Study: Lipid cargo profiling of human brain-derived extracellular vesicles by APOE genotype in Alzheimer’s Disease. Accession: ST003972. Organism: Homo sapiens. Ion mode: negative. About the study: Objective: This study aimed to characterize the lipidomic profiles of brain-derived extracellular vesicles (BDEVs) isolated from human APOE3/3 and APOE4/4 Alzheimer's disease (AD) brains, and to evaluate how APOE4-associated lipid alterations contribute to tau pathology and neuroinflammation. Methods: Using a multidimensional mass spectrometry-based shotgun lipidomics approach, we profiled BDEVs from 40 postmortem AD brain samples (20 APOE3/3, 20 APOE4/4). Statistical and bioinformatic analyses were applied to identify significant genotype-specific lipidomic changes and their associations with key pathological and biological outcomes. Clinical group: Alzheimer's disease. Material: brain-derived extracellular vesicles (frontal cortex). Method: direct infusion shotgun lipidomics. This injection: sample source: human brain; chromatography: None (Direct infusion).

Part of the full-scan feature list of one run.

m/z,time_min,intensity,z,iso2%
875.659,2.27,1.1e5,-,-
772.536,2.27,1.0e5,-,-
865.574,2.27,1.0e5,-,-
818.582,2.27,9.9e4,-,-
856.535,2.27,9.9e4,-,-
801.548,2.27,9.8e4,-,-
714.302,2.27,9.7e4,-,-
881.520,2.27,9.7e4,-,-
841.580,2.27,9.6e4,-,-
916.522,2.27,9.4e4,-,-
694.475,2.27,8.9e4,-,-
742.333,2.27,8.7e4,-,-
803.525,2.27,8.6e4,-,-
817.505,2.27,8.3e4,-,-
807.502,2.27,8.0e4,-,-
599.321,2.27,7.8e4,-,-
832.644,2.27,7.7e4,-,-
854.521,2.27,7.6e4,-,-
808.511,2.27,7.6e4,-,-
669.348,2.27,7.5e4,-,-
682.508,2.27,7.5e4,-,-
585.435,2.27,7.5e4,-,-
753.505,2.27,7.4e4,-,-
834.564,2.27,7.1e4,-,-
677.492,2.27,6.8e4,-,-
915.524,2.27,6.8e4,-,-
703.520,2.27,6.7e4,-,-
943.804,2.27,6.6e4,-,-
632.492,2.27,6.6e4,-,-
627.560,2.27,6.5e4,-,-
788.583,2.27,6.4e4,-,-
871.571,2.27,6.1e4,-,-
818.629,2.27,5.8e4,-,-
919.675,2.27,5.8e4,-,-
669.579,2.27,5.8e4,-,-
669.458,2.27,5.7e4,-,-
839.642,2.27,5.6e4,-,-
672.588,2.28,8.2e4,-,-
847.662,2.28,6.9e4,-,-
585.328,2.28,6.2e4,-,-
603.532,2.28,4.1e4,-,-
609.358,2.28,1.3e5,-,-
898.509,2.28,1.2e5,-,-
910.555,2.28,1.1e5,-,-
804.955,2.28,6.8e4,-,-
904.949,2.28,6.5e4,-,-
763.526,2.28,5.9e4,-,-
592.363,2.28,5.7e4,-,-
710.952,2.29,5.7e4,-,-
707.432,2.29,4.6e4,-,-
681.524,2.32,5.2e4,-,-
711.498,2.33,4.0e4,-,-
704.961,2.33,3.1e4,-,-
889.580,2.35,5.4e4,-,-
694.957,2.35,5.4e4,-,-
835.647,2.35,5.2e4,-,-
774.965,2.35,5.1e4,-,-
779.521,2.35,4.9e4,-,-
984.827,2.35,4.4e4,-,-
660.955,2.35,4.2e4,-,-
634.336,2.35,3.9e4,-,-
642.358,2.38,4.6e4,-,-
819.518,2.41,9.0e4,-,-
558.284,2.41,7.1e4,-,-
584.518,2.41,6.2e4,-,-
599.321,2.41,5.4e4,-,-
728.496,2.41,5.4e4,-,-
822.530,2.42,9.1e4,-,-
671.466,2.42,7.9e4,-,-
769.519,2.42,6.2e4,-,-
603.329,2.42,6.1e4,-,-
682.508,2.42,5.7e4,-,-
850.559,2.42,5.3e4,-,-
808.511,2.42,7.5e4,-,-
860.674,2.42,5.6e4,-,-
741.472,2.42,4.2e4,-,-
850.637,2.43,7.3e4,-,-
728.562,2.44,1.3e5,-,-
765.527,2.44,5.7e4,-,-
669.458,2.44,4.8e4,-,-
877.628,2.45,1.4e5,-,-
772.551,2.45,1.3e5,1,-
775.533,2.45,1.3e5,-,-
910.554,2.45,1.2e5,-,-
796.515,2.45,1.1e5,-,-
965.561,2.45,1.0e5,-,-
772.522,2.45,1.0e5,-,-
833.554,2.45,9.9e4,-,-
900.624,2.45,9.7e4,-,-
867.595,2.45,9.6e4,-,-
643.554,2.45,9.2e4,-,-
817.505,2.45,8.8e4,-,-
796.599,2.45,8.5e4,-,-
916.522,2.45,8.3e4,-,-
669.348,2.45,8.0e4,-,-
592.363,2.45,8.0e4,-,-
784.471,2.45,7.9e4,-,-
826.560,2.45,7.5e4,-,-
868.535,2.45,7.4e4,-,-
820.516,2.45,7.3e4,-,-
740.012,2.45,7.2e4,-,-
872.528,2.45,7.2e4,-,-
585.328,2.45,7.1e4,-,-
807.503,2.45,7.0e4,-,-
823.629,2.45,6.9e4,-,-
785.463,2.45,6.6e4,-,-
934.943,2.45,6.3e4,-,-
877.509,2.45,6.1e4,-,-
819.536,2.45,5.9e4,-,-
724.529,2.45,5.9e4,-,-
660.955,2.45,5.5e4,-,-
799.587,2.45,5.3e4,-,-
652.480,2.45,5.2e4,-,-
854.521,2.47,6.2e4,-,-
806.533,2.48,1.3e5,-,-
753.505,2.48,7.3e4,-,-
844.948,2.48,6.8e4,-,-
858.624,2.48,6.6e4,-,-
836.619,2.48,6.5e4,-,-
714.503,2.48,6.4e4,-,-
870.514,2.48,6.1e4,-,-
743.503,2.48,5.7e4,-,-
677.492,2.48,4.8e4,-,-
866.659,2.50,5.0e4,-,-
809.533,2.50,4.9e4,-,-
937.942,2.51,4.4e4,-,-
740.482,2.52,6.4e4,-,-
856.499,2.52,5.7e4,-,-
821.857,2.53,4.6e4,-,-
694.475,2.54,8.9e4,-,-
828.501,2.54,6.2e4,-,-
710.952,2.54,5.6e4,-,-
915.525,2.54,5.5e4,-,-
818.582,2.54,5.4e4,-,-
756.517,2.54,5.4e4,-,-
889.582,2.54,4.8e4,-,-
603.329,2.54,4.7e4,-,-
778.539,2.55,1.3e5,-,-
918.667,2.55,1.3e5,-,-
653.385,2.55,1.3e5,-,-
741.505,2.55,1.3e5,-,-
812.509,2.55,1.2e5,-,-
862.610,2.55,1.2e5,-,-
889.673,2.55,1.1e5,-,-
656.511,2.55,1.0e5,-,-
586.315,2.55,1.0e5,-,-
736.487,2.55,8.5e4,-,-
820.514,2.55,8.4e4,-,-
922.658,2.55,7.9e4,-,-
915.643,2.55,7.9e4,-,-
823.532,2.55,7.4e4,-,-
950.533,2.55,7.1e4,-,-
746.511,2.55,6.8e4,-,-
657.505,2.55,6.2e4,-,-
638.303,2.55,5.7e4,-,-
940.830,2.55,5.6e4,-,-
835.647,2.55,5.6e4,-,-
599.321,2.55,5.3e4,-,-
745.522,2.55,4.8e4,-,-
601.461,2.56,4.4e4,-,-
627.560,2.56,3.5e4,-,-
753.505,2.57,6.1e4,-,-
602.529,2.57,5.8e4,-,-
741.472,2.57,5.5e4,-,-
877.674,2.59,1.3e5,-,-
814.525,2.59,1.2e5,-,-
674.485,2.59,1.2e5,-,-
727.492,2.59,1.1e5,-,-
850.523,2.59,9.1e4,-,-
881.520,2.59,8.6e4,-,-
741.437,2.59,8.3e4,-,-
943.804,2.59,8.3e4,-,-
844.535,2.59,8.1e4,-,-
583.291,2.59,7.5e4,-,-
892.533,2.59,7.4e4,-,-
947.515,2.59,7.2e4,-,-
804.515,2.59,7.0e4,-,-
630.551,2.59,6.7e4,-,-
804.955,2.59,6.4e4,-,-
711.498,2.59,6.3e4,-,-
644.558,2.59,5.9e4,-,-
574.497,2.59,5.9e4,-,-
774.965,2.59,5.9e4,-,-
799.586,2.59,5.8e4,-,-
779.521,2.59,5.7e4,-,-
584.518,2.59,5.5e4,-,-
677.492,2.59,5.2e4,-,-
577.351,2.59,5.2e4,-,-
863.613,2.61,7.3e4,-,-
742.333,2.61,6.0e4,-,-
627.339,2.61,6.0e4,-,-
973.785,2.61,3.7e4,-,-
752.501,2.62,1.4e5,-,-
627.532,2.62,1.4e5,-,-
721.503,2.62,1.3e5,-,-
745.559,2.62,1.3e5,-,-
835.627,2.62,1.1e5,-,-
840.575,2.62,1.1e5,-,-
968.945,2.62,1.0e5,-,-
697.610,2.62,1.0e5,-,-
